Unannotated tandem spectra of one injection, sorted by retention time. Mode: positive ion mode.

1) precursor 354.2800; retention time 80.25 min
mz <- c(175.1384, 175.9794, 294.2822, 318.3711, 337.3896)
relInt <- c(100, 4, 4, 3, 55)

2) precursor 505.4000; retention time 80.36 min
mz <- c(281.2001, 301.3354, 311.2360, 343.3487, 360.2133, 375.4050, 387.3177, 388.3647, 405.7145, 417.3976, 418.8123, 420.3753, 421.3455, 429.2324, 430.1350, 433.5225, 444.5447, 445.5057, 446.3700, 447.3602, 448.3708, 463.4411, 469.6686, 470.5484, 477.7622, 486.9033, 487.5948, 497.1339)
relInt <- c(5, 4, 3, 5, 3, 4, 4, 3, 4, 19, 5, 12, 8, 4, 4, 4, 4, 24, 5, 24, 8, 14, 12, 7, 8, 9, 100, 21)

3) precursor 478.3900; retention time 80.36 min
mz <- c(102.1276, 109.1012, 167.9929, 304.9031, 322.9134, 359.8441, 360.8376, 418.8539, 419.8510, 437.8648)
relInt <- c(4, 2, 3, 13, 26, 3, 24, 17, 100, 4)

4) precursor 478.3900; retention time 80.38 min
mz <- c(180.1985, 253.0376, 295.2981, 295.9098, 337.4007, 351.2086, 355.1448, 357.3807, 360.1267, 361.2802, 367.2359, 372.6584, 379.2839, 390.7344, 393.4074, 400.4796, 417.7159, 418.4838, 419.2867, 420.4500, 432.7094, 436.4211, 437.3942, 442.5059, 443.4902, 448.0669, 461.5469, 463.9636)
relInt <- c(17, 11, 8, 8, 17, 8, 9, 14, 10, 8, 13, 13, 17, 23, 52, 10, 23, 45, 43, 34, 14, 13, 24, 11, 23, 11, 100, 11)

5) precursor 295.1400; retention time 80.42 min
mz <- c(153.8440, 155.0168, 179.1473, 219.2395, 237.2331, 239.1496, 240.1159, 241.9707, 250.1987, 258.7603, 267.3137, 287.2955)
relInt <- c(28, 43, 30, 21, 91, 100, 28, 25, 22, 17, 17, 29)

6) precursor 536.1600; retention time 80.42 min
mz <- c(149.0444, 167.0549, 221.0835, 223.0627, 225.0419, 239.0943, 281.0504, 297.0819, 299.0609, 302.9083, 304.9037, 320.9187, 322.9138, 341.0173, 344.9750, 358.8427, 359.0273, 392.8487, 415.0352, 417.8559, 433.8505, 434.8583, 451.8611, 476.7556, 476.8688, 494.8781, 503.1055)
relInt <- c(41, 14, 9, 10, 2, 7, 54, 3, 100, 5, 3, 13, 6, 8, 14, 7, 16, 3, 58, 36, 5, 6, 10, 7, 77, 2, 8)

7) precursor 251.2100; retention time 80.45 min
mz <- c(124.1468, 138.1378, 139.1652, 140.1426, 154.1645, 154.8806, 175.1540, 179.2325, 180.2095, 193.2348, 194.2314, 195.1724, 209.1916, 215.2556, 233.2649)
relInt <- c(16, 2, 9, 4, 100, 9, 3, 26, 7, 7, 24, 4, 4, 3, 33)

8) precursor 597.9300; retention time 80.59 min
mz <- c(307.3477, 391.3327, 428.3519, 450.2895, 457.7576, 465.2467, 467.5417, 481.4810, 512.8839, 513.5070, 523.5388, 526.5384, 536.5713, 537.7123, 538.4571, 539.4548, 540.4459, 551.6941, 553.6060, 554.7128, 555.5007, 561.7524, 576.1114, 579.5580, 580.5967, 581.7000, 589.2275, 590.1320)
relInt <- c(8, 7, 15, 10, 10, 9, 8, 10, 27, 13, 9, 7, 8, 29, 29, 24, 19, 7, 11, 9, 12, 13, 8, 85, 100, 75, 11, 7)

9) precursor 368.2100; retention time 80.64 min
mz <- c(132.1384, 283.2284, 284.1309, 310.3287, 325.3087, 350.4145, 351.4074)
relInt <- c(100, 3, 2, 5, 2, 21, 6)

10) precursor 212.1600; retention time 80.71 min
mz <- c(97.0999, 109.1404, 140.1471, 154.1840, 155.1326, 156.0897, 166.1987, 169.1394, 171.1520, 179.2000, 184.1943, 204.1190)
relInt <- c(9, 4, 39, 100, 86, 7, 5, 4, 3, 4, 5, 3)

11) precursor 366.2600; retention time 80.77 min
mz <- c(83.1020, 123.1316, 139.0447, 140.0692, 207.2020, 219.2351, 225.9900, 235.0044, 249.3142, 250.2452, 253.1415, 266.2638, 273.1975, 280.2835, 281.2283, 285.1227, 291.0131, 305.1622, 306.2754, 308.3574, 309.2816, 313.2905, 322.3736, 323.2213, 330.3577, 334.2983, 338.4096, 348.2936)
relInt <- c(3, 6, 7, 9, 3, 4, 4, 11, 4, 4, 5, 3, 3, 5, 7, 3, 5, 3, 41, 14, 16, 4, 6, 3, 8, 10, 9, 100)

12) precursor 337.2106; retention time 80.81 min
mz <- c(125.1613, 127.1239, 139.0195, 179.2095, 221.0893, 222.1933, 225.2352, 233.2215, 237.2330, 247.2921, 249.2223, 251.2761, 252.3011, 255.0895, 263.2743, 265.2646, 275.2472, 279.1984, 280.3495, 291.2940, 293.2735, 294.3380, 295.3193, 296.1480, 302.2634, 309.3069, 319.3641, 320.3990)
relInt <- c(2, 2, 2, 8, 3, 4, 3, 4, 5, 3, 5, 3, 3, 4, 3, 11, 2, 15, 13, 5, 9, 7, 11, 4, 5, 6, 100, 15)

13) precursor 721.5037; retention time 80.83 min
mz <- c(184.1636, 574.8097, 575.6511, 577.5605, 578.5777, 579.6974, 580.7849, 595.6475, 597.7281, 606.8656, 623.8037, 634.8586, 636.3016, 637.2159, 646.6472, 661.3878, 662.2603, 663.6071, 664.7051, 674.7546, 675.6599, 677.3654, 678.6511, 684.8558, 685.7880, 703.0032, 703.8311, 704.6980)
relInt <- c(87, 20, 12, 12, 14, 19, 17, 46, 39, 12, 18, 14, 50, 17, 14, 50, 32, 28, 12, 16, 20, 40, 27, 13, 26, 76, 100, 54)

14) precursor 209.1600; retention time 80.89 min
mz <- c(99.0549, 149.0782, 151.0801, 152.1884, 163.2011, 167.0886, 167.9488, 181.2137, 191.0808, 192.0856)
relInt <- c(2, 79, 9, 33, 5, 41, 4, 8, 100, 13)

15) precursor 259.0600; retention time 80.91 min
mz <- c(89.0612, 121.0411, 128.1617, 129.0842, 149.1541, 152.1962, 159.1587, 159.8410, 162.1770, 163.1803, 167.1862, 171.1025, 175.2165, 181.1845, 185.1635, 189.1051, 193.2101, 198.2273, 199.2229, 200.1484, 201.1163, 204.0170, 213.1762, 217.1932, 225.0056, 230.2184, 240.2195, 242.2398)
relInt <- c(5, 3, 4, 11, 4, 5, 5, 5, 100, 8, 7, 9, 4, 4, 98, 5, 7, 51, 76, 31, 14, 3, 5, 35, 3, 4, 29, 17)

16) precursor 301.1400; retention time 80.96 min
mz <- c(65.9868, 68.0099, 144.1858, 152.1078, 168.1813, 179.1931, 185.2098, 186.9039, 214.2137, 219.2307, 225.9812, 227.1598, 241.3053, 243.1868, 253.2298, 256.0336, 273.3239, 285.3494, 286.1578)
relInt <- c(13, 14, 31, 16, 25, 31, 54, 14, 66, 33, 27, 33, 100, 79, 25, 53, 56, 25, 51)

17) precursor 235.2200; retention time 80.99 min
mz <- c(56.9958, 81.1174, 104.0601, 111.0055, 132.0982, 133.0126, 135.1752, 136.1488, 137.1424, 138.1259, 150.1325, 159.1720, 163.2065, 164.1405, 175.2154, 176.1816, 177.1619, 179.1698, 192.1964, 193.1769, 194.2342, 205.1985, 207.2335, 217.1714, 218.1781, 218.8588)
relInt <- c(2, 2, 2, 3, 44, 5, 7, 19, 10, 100, 3, 3, 7, 2, 55, 15, 13, 22, 15, 91, 8, 3, 10, 66, 45, 2)

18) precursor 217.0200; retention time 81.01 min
mz <- c(58.0730, 99.1380, 114.0826, 133.1538, 135.1008, 137.0371, 142.0695, 143.1129, 146.9602, 155.1134, 157.1680, 158.1941, 159.1724, 161.1673, 168.9861, 172.1450, 173.1828, 176.0624, 180.1994, 189.1303, 196.2397, 198.2469, 202.9406)
relInt <- c(2, 5, 15, 10, 4, 5, 10, 7, 9, 19, 100, 40, 12, 11, 4, 8, 39, 40, 9, 7, 12, 16, 2)

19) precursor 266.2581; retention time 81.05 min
mz <- c(108.1051, 134.0592, 147.9500, 151.1540, 181.1633, 192.2453, 194.2190, 195.0929, 210.1507, 222.2169, 223.2567, 248.2847)
relInt <- c(4, 2, 2, 19, 15, 2, 100, 13, 13, 4, 9, 49)

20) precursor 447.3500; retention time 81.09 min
mz <- c(99.1265, 141.0539, 149.1460, 167.1601, 235.2402, 287.2688, 289.2936, 307.2715, 334.3165, 335.4009, 339.3200, 362.0962, 375.3613, 387.4306, 389.3670, 403.4908, 429.4229, 430.3171, 431.2572)
relInt <- c(21, 67, 6, 4, 12, 2, 100, 34, 3, 4, 2, 5, 3, 6, 9, 3, 33, 12, 40)

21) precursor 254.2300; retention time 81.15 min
mz <- c(127.1269, 138.1583, 140.1597, 141.1515, 152.1554, 153.1154, 155.2048, 156.1899, 178.1913, 179.1747, 180.1719, 183.1701, 198.1800, 211.2241, 237.2290, 237.9103)
relInt <- c(2, 100, 25, 16, 50, 15, 14, 14, 58, 31, 23, 5, 8, 14, 98, 9)

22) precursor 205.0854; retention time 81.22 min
mz <- c(95.0812, 119.9565, 136.1330, 145.1134, 147.0552, 154.0332, 162.9914, 177.1979, 188.2343, 188.8381, 200.1675)
relInt <- c(32, 20, 6, 5, 16, 3, 100, 12, 33, 14, 6)

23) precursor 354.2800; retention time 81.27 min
mz <- c(175.2142, 294.3367, 335.8488, 336.6933)
relInt <- c(100, 6, 9, 22)

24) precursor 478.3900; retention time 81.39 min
mz <- c(95.0850, 97.1010, 102.1273, 103.1304, 107.9660, 109.1011, 123.1164, 167.9930, 263.9001, 281.9105, 304.9031, 320.9165, 322.9138, 359.8395, 360.8377, 377.8394, 418.8552, 419.8510)
relInt <- c(2, 2, 8, 2, 2, 4, 4, 4, 15, 6, 17, 2, 33, 4, 49, 2, 13, 100)

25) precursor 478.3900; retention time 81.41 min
mz <- c(259.2487, 346.3567, 347.4171, 352.0287, 357.3474, 358.3026, 361.1483, 362.3753, 363.1144, 377.4286, 390.4655, 391.4439, 393.2173, 394.1224, 403.9705, 406.4869, 415.4292, 417.7208, 419.6885, 421.7423, 422.4595, 434.4507, 435.9106, 442.3932, 443.4650, 448.8083, 460.4713, 461.4680)
relInt <- c(5, 4, 4, 5, 7, 5, 11, 6, 5, 9, 5, 5, 9, 8, 9, 7, 5, 11, 24, 5, 5, 11, 5, 6, 18, 5, 100, 59)

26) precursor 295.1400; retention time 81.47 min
mz <- c(125.0319, 154.0744, 155.1284, 182.1619, 183.2114, 197.2248, 217.2700, 237.2097, 243.1106, 265.3147, 285.8772)
relInt <- c(16, 20, 9, 61, 56, 45, 11, 100, 10, 13, 11)

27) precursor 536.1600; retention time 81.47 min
mz <- c(149.0445, 167.0551, 221.0838, 223.0632, 239.0944, 281.0505, 297.0803, 299.0611, 302.9079, 304.9032, 320.9187, 322.9138, 326.9626, 341.0171, 344.9754, 358.8432, 359.0273, 392.8500, 415.0357, 417.8560, 433.8510, 434.8585, 451.8613, 476.7578, 476.8692, 494.8815, 503.1061)
relInt <- c(40, 15, 9, 9, 7, 55, 3, 100, 5, 2, 13, 6, 2, 6, 12, 6, 17, 3, 53, 37, 3, 6, 9, 6, 76, 2, 10)

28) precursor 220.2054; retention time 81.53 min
mz <- c(56.0321, 127.1652, 134.0737, 135.1535, 139.0186, 205.8297, 210.8968)
relInt <- c(33, 55, 100, 27, 76, 36, 90)

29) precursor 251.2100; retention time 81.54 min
mz <- c(124.1658, 125.1000, 127.1711, 135.0879, 137.0305, 140.1805, 151.1700, 167.1619, 176.1864, 180.2341, 193.2349, 194.2335, 195.2155, 209.1597, 210.0344, 235.2333)
relInt <- c(45, 5, 4, 6, 4, 7, 3, 6, 3, 32, 42, 100, 11, 24, 5, 8)

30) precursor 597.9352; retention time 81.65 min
mz <- c(435.7785, 439.3475, 450.5148, 456.8503, 466.4876, 469.4747, 485.2242, 499.5288, 510.5072, 513.2355, 520.4814, 522.5408, 525.8273, 526.6693, 535.4998, 537.9376, 538.5972, 539.4962, 540.5165, 541.6947, 553.6774, 554.7275, 561.6370, 562.6806, 579.5731, 580.6365, 581.6758, 589.8010)
relInt <- c(8, 7, 5, 7, 7, 6, 6, 14, 6, 31, 8, 5, 6, 6, 8, 100, 17, 31, 17, 8, 16, 8, 6, 14, 82, 66, 44, 12)

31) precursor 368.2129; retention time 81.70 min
mz <- c(112.1277, 122.8855, 125.0480, 157.0613, 158.9256, 172.2237, 205.2558, 240.1646, 271.2506, 280.3260, 282.1381, 283.2469, 284.0726, 286.7185, 307.7560, 309.2936, 310.2257, 311.2440, 314.3633, 325.3139, 349.7148, 351.3966)
relInt <- c(10, 16, 10, 11, 9, 9, 10, 11, 12, 9, 13, 30, 15, 14, 42, 10, 63, 11, 9, 23, 64, 100)

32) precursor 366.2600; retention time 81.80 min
mz <- c(106.9189, 109.1008, 117.8402, 123.1157, 137.8235, 149.1355, 154.1193, 234.9674, 268.2968, 281.1155, 284.2966, 295.7885, 348.2139, 348.3047)
relInt <- c(18, 16, 16, 22, 14, 19, 100, 13, 22, 22, 20, 12, 18, 16)

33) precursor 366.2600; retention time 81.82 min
mz <- c(134.1497, 149.1682, 154.1717, 176.1530, 184.2174, 209.9357, 225.2647, 267.0950, 275.0216, 278.3475, 295.3637, 297.2379, 305.6760, 307.3253, 308.3198, 309.3462, 320.3362, 323.2733, 325.2952, 331.3379, 336.4069, 348.4062, 349.4119, 350.3387)
relInt <- c(4, 7, 23, 4, 4, 4, 6, 8, 4, 3, 4, 4, 14, 15, 14, 23, 5, 4, 3, 11, 4, 100, 50, 7)

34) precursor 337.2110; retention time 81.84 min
mz <- c(111.1042, 137.1132, 155.0789, 177.0784, 179.1292, 195.1454, 197.2171, 201.2402, 223.1037, 236.2375, 238.2640, 245.2847, 249.3153, 251.1922, 253.0025, 259.2972, 265.3195, 266.2006, 275.1874, 277.2550, 279.2151, 292.3330, 293.3141, 295.2718, 301.3180, 301.9677, 319.3394, 320.3876)
relInt <- c(4, 4, 5, 4, 21, 4, 5, 4, 8, 8, 25, 4, 4, 6, 4, 4, 12, 5, 5, 31, 19, 3, 8, 17, 17, 4, 100, 22)

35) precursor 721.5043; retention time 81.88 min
mz <- c(184.1324, 450.4985, 465.7603, 469.4575, 533.6276, 537.7712, 552.4706, 579.8029, 580.8287, 590.7776, 595.7198, 597.7357, 603.5380, 606.8886, 623.8250, 636.2825, 637.3145, 661.0902, 661.7446, 662.9181, 663.5767, 667.8447, 676.2677, 679.7697, 685.5796, 702.8234, 703.7955, 704.8677)
relInt <- c(65, 7, 7, 11, 7, 8, 9, 7, 20, 11, 42, 30, 7, 8, 11, 37, 14, 16, 48, 8, 32, 10, 8, 9, 9, 51, 100, 44)

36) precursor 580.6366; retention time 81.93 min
mz <- c(296.3712, 520.3851, 562.7714, 563.8115)
relInt <- c(17, 5, 100, 61)

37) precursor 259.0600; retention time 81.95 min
mz <- c(129.1551, 137.1303, 157.1231, 159.0537, 161.1793, 163.0885, 169.1831, 177.1593, 181.2264, 201.2457, 215.1840, 218.2635, 224.8206, 240.2717, 241.2989, 242.2608)
relInt <- c(15, 4, 10, 5, 3, 9, 4, 7, 4, 6, 19, 9, 8, 32, 100, 17)

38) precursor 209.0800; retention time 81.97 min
mz <- c(149.0537, 165.2152, 167.0287, 191.1534, 192.2375)
relInt <- c(57, 6, 39, 100, 8)

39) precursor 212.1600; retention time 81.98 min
mz <- c(55.0281, 108.1253, 114.1426, 121.0126, 138.1146, 150.1230, 152.2013, 153.1463, 156.1758, 167.1926, 171.2034, 177.1935, 183.9573)
relInt <- c(17, 11, 67, 12, 42, 5, 68, 100, 6, 5, 13, 6, 8)

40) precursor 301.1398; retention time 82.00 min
mz <- c(143.1146, 147.1257, 155.1552, 171.0898, 183.1818, 201.2410, 207.2237, 217.2775, 218.2474, 227.2875, 231.2949, 239.1925, 242.2997, 243.2258, 253.3176, 282.2307, 293.3213)
relInt <- c(24, 50, 14, 84, 69, 15, 15, 48, 60, 80, 39, 23, 37, 34, 26, 100, 20)

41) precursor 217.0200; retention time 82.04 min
mz <- c(98.0886, 104.8790, 114.1394, 115.1261, 117.1380, 125.1606, 127.1653, 129.0713, 131.1158, 134.9526, 141.1400, 143.1035, 154.1991, 155.1613, 156.1833, 157.1398, 158.0936, 159.2020, 162.9224, 169.1170, 170.1801, 171.1671, 176.0848, 177.1233, 180.0035, 189.1306, 199.0449, 200.1285)
relInt <- c(6, 3, 12, 8, 4, 3, 4, 4, 4, 15, 10, 3, 3, 28, 38, 100, 63, 3, 6, 3, 8, 8, 51, 3, 4, 12, 88, 25)

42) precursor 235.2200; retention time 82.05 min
mz <- c(151.1632, 153.9284, 173.7865, 176.1507, 179.2223, 193.2371, 208.0413, 218.2057)
relInt <- c(5, 3, 5, 5, 6, 100, 2, 34)

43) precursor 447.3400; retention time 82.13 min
mz <- c(141.1699, 235.2801, 287.8651, 289.1886, 307.2819, 343.2845, 362.2818, 363.2896, 387.4637, 388.3924, 389.4227, 404.8647, 416.9671, 419.8583, 429.4922, 430.3744, 431.2692)
relInt <- c(56, 7, 2, 100, 28, 2, 3, 4, 6, 3, 8, 3, 4, 5, 36, 8, 42)

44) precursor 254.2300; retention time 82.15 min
mz <- c(153.1987, 166.1975, 169.2169, 171.2065, 181.2207, 183.2198, 196.2459, 197.1953, 197.9408, 211.1759, 212.2339, 236.2858, 237.2841, 238.2014)
relInt <- c(4, 3, 4, 2, 32, 3, 76, 50, 5, 6, 11, 100, 46, 3)

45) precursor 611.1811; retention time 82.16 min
mz <- c(149.0444, 151.0414, 167.0546, 221.0836, 222.0835, 223.0807, 239.0941, 240.0954, 241.0901, 281.0505, 283.0481, 284.2655, 285.0086, 286.0087, 287.0056, 299.0605, 300.0619, 301.0578, 346.9733, 355.0686, 356.0692, 357.0663, 357.1519, 402.9820, 417.0343, 420.9910, 491.0520, 593.6630)
relInt <- c(26, 5, 5, 26, 8, 13, 18, 6, 7, 8, 6, 5, 26, 10, 21, 20, 6, 15, 5, 63, 37, 100, 5, 11, 13, 13, 4, 4)

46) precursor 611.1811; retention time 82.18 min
mz <- c(221.2780, 281.1644, 282.2467, 283.2864, 355.1826, 356.2284, 357.1395, 357.7622, 371.3067, 373.2017, 414.4890, 415.2273, 417.1859, 491.3214, 527.4323, 549.5226, 551.8674, 552.5469, 553.6758, 554.4962, 579.3362, 593.7369, 594.6737, 595.5673)
relInt <- c(4, 5, 2, 8, 65, 45, 100, 7, 2, 12, 3, 3, 2, 3, 6, 2, 3, 5, 3, 3, 10, 15, 15, 9)

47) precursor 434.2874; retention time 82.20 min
mz <- c(142.1856, 275.2890, 289.2074, 313.2953, 316.1750, 321.0126, 321.8958, 323.0509, 324.0278, 325.0958, 330.2609, 335.3928, 349.1489, 350.1852, 355.7643, 362.7708, 374.2773, 375.3152, 376.3027, 389.3291, 390.4500, 391.3271, 392.1593, 398.7969, 399.4595, 415.7771, 417.4755, 418.3734)
relInt <- c(7, 8, 11, 9, 9, 17, 25, 58, 8, 9, 8, 20, 27, 11, 11, 8, 37, 20, 52, 7, 7, 8, 15, 7, 16, 22, 100, 23)

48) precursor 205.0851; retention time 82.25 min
mz <- c(59.0234, 94.8674, 128.0014, 147.0505, 149.1386, 149.9388, 151.1438, 158.1940, 164.1143, 171.1940, 177.2295, 188.2124)
relInt <- c(3, 9, 4, 16, 100, 3, 4, 2, 19, 18, 17, 26)

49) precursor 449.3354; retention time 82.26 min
mz <- c(141.0051, 282.1478, 291.3171, 293.1783, 338.2641, 343.1481, 344.0372, 351.3132, 362.3495, 364.1352, 365.1538, 371.3924, 381.4138, 389.3113, 390.4013, 391.3764, 392.2844, 393.4502, 405.2728, 407.4592, 408.4168, 412.1976, 414.4138, 417.4677, 422.4006, 431.5254, 432.5113, 433.2686)
relInt <- c(3, 3, 4, 4, 3, 8, 3, 7, 3, 13, 10, 3, 3, 16, 11, 30, 4, 4, 6, 12, 4, 3, 6, 4, 3, 100, 23, 13)

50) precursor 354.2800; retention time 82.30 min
mz <- c(103.0920, 173.9220, 175.1842, 175.9279, 335.7939, 336.6744)
relInt <- c(100, 2, 56, 5, 2, 14)

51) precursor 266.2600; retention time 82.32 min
mz <- c(123.9476, 127.1529, 128.1472, 138.1743, 141.1747, 166.2001, 195.2036, 207.2625, 209.9932)
relInt <- c(5, 11, 4, 4, 7, 100, 12, 2, 12)

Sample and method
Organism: Homo sapiens
Acquired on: LTQ Orbitrap Velos
Study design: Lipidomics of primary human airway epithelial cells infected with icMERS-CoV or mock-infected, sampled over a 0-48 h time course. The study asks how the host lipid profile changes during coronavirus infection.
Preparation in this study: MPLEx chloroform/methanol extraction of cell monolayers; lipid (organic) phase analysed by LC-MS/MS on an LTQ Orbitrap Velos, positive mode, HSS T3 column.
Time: 12 h
Material: primary human airway epithelial cells
Method: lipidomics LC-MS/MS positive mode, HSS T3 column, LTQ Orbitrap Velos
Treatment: icMERS-CoV infection
Project: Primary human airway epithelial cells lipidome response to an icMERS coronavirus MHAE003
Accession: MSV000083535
